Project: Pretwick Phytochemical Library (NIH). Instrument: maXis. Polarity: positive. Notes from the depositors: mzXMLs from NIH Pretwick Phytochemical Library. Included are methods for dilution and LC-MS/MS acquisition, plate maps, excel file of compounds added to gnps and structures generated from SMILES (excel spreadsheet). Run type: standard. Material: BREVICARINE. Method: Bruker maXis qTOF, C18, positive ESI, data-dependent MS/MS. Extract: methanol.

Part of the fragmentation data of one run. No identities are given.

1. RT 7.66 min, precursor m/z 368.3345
strong (>30%): 364.7673 281.0372 184.8930 137.0989 190.9908

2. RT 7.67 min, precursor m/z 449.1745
strong (>30%): 184.8864 190.1254 249.0839 337.1560 354.7640 204.9879 359.2917 338.1653 447.3049 447.1960

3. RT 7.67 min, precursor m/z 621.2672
strong (>30%): 618.4596 619.4417 619.4786 168.0563 137.0244 602.4130 133.0833 598.7160 246.1432 545.3979

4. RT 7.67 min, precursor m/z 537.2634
strong (>30%): 369.2153 163.1393 107.9710 513.6099 191.1450 533.8451 175.0342 508.9702 260.7868 363.1735

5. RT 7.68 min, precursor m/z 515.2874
strong (>30%): 143.0142 144.0190 137.0547 203.0549 157.0830 178.0036 107.9710 188.8325 512.3882 158.9644

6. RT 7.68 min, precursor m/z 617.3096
strong (>30%): 328.3020 596.6680 219.2176 294.1489 526.8145 354.3970 243.9532 123.0824 335.2166 577.3280

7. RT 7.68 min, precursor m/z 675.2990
strong (>30%): 671.8539 537.3990 178.8996 108.0868 184.8931 388.8484 349.2901 238.1442 121.1032 242.8447

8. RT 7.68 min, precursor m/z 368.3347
strong (>30%): 368.3340 287.7431 297.3525 351.2045 277.9066 289.1492 325.3230 270.1808

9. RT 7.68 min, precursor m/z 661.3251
strong (>30%): 184.8902 255.9340 314.2054 100.8762 252.8644 129.9906 517.4056 376.2484 251.0542 358.7639

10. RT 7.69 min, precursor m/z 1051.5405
strong (>30%): 537.3920 538.4011
medium (5-30%): 539.3964 381.0583 226.9516 283.1902 690.8672
weak (<5%): 787.0464 129.9860 468.9657

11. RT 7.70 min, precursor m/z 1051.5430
strong (>30%): 537.3921 538.3956
medium (5-30%): 539.3936
weak (<5%): 200.9533 226.9480

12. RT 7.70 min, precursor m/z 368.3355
strong (>30%): 280.7873 123.0824 275.1894 292.7102 325.3446 184.8877
medium (5-30%): 366.3963 284.9344

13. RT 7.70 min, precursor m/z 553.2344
strong (>30%): 550.6265 551.3514 185.0834 517.8267 550.3100
medium (5-30%): 129.9860 378.2082 299.3498 165.1230 225.0999

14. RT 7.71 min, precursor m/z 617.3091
strong (>30%): 584.9084 153.0041 275.1497 175.0368 293.1803 337.2037 402.8095 160.0880 296.1423 615.1167

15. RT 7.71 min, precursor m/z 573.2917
strong (>30%): 375.2261 504.3426 491.2613 269.8701 549.7902 487.3256 140.1428 285.0453 460.3001 485.3374

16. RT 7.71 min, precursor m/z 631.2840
strong (>30%): 251.0929 205.0821 563.4065 226.9610 171.1173 143.0915 213.1197 427.2063 628.4264 139.0236

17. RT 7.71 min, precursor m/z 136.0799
strong (>30%): 134.0725 121.0866 106.0707 117.0724 123.1487
medium (5-30%): 122.0798

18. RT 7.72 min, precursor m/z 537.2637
strong (>30%): 177.0198 370.2194 402.0787 331.3018 369.2263 107.9668 98.9862 535.3249 211.0704 532.8384

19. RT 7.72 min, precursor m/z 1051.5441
strong (>30%): 537.3931 538.3964
medium (5-30%): 539.3943

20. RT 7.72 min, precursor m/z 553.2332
strong (>30%): 550.6203 551.3432 298.3450 551.6259 494.2697 115.9666 167.0664 326.2892 327.1094 329.2258

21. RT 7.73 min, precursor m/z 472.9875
strong (>30%): 172.1146 116.0532
medium (5-30%): 416.2935 175.0341 184.8967 251.0490 307.0973 307.1245 161.8125 173.1226

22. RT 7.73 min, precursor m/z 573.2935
strong (>30%): 325.1578 96.9239 427.8152 280.7338 128.9534 188.0865 326.1994 520.5656 196.9809 252.8992

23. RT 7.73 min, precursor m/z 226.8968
strong (>30%): 197.1136 184.0956 123.1641 225.1386 185.1124 98.9624 210.1116 212.1300 144.0811 181.8102

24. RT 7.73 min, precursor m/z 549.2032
strong (>30%): 225.0724 115.9654 179.0748 526.6453 489.3130 491.3171 546.4558 546.4074 143.0200 438.2294

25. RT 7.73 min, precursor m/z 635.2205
strong (>30%): 269.1070 251.0937 233.0797 632.4334 234.0799 633.4145 633.4464 398.1971 575.3542 380.2311

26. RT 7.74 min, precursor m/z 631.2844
strong (>30%): 251.0932 269.1082 569.3925 233.0792 628.4329 325.1642 615.4769 279.1554 184.8931 161.0993

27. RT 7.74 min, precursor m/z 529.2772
strong (>30%): 225.0719 185.0759 179.0060 211.0762 209.0110 226.0803 281.1307 139.0752 335.2257 140.1451

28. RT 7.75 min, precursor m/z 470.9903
strong (>30%): 172.1141 116.0529
medium (5-30%): 173.1171 128.1446 117.0552 174.1118 208.0754 210.0746 286.0345 269.1903

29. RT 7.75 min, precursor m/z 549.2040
strong (>30%): 225.0731 489.3100 161.0605 207.0616 437.2197 547.3922 490.3151 179.0739
medium (5-30%): 433.2580 298.3423

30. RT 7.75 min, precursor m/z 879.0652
strong (>30%): 471.1034 473.1019 172.1154
medium (5-30%): 472.1056 116.0532 474.1021 286.0319 288.0294 475.0958 173.1179
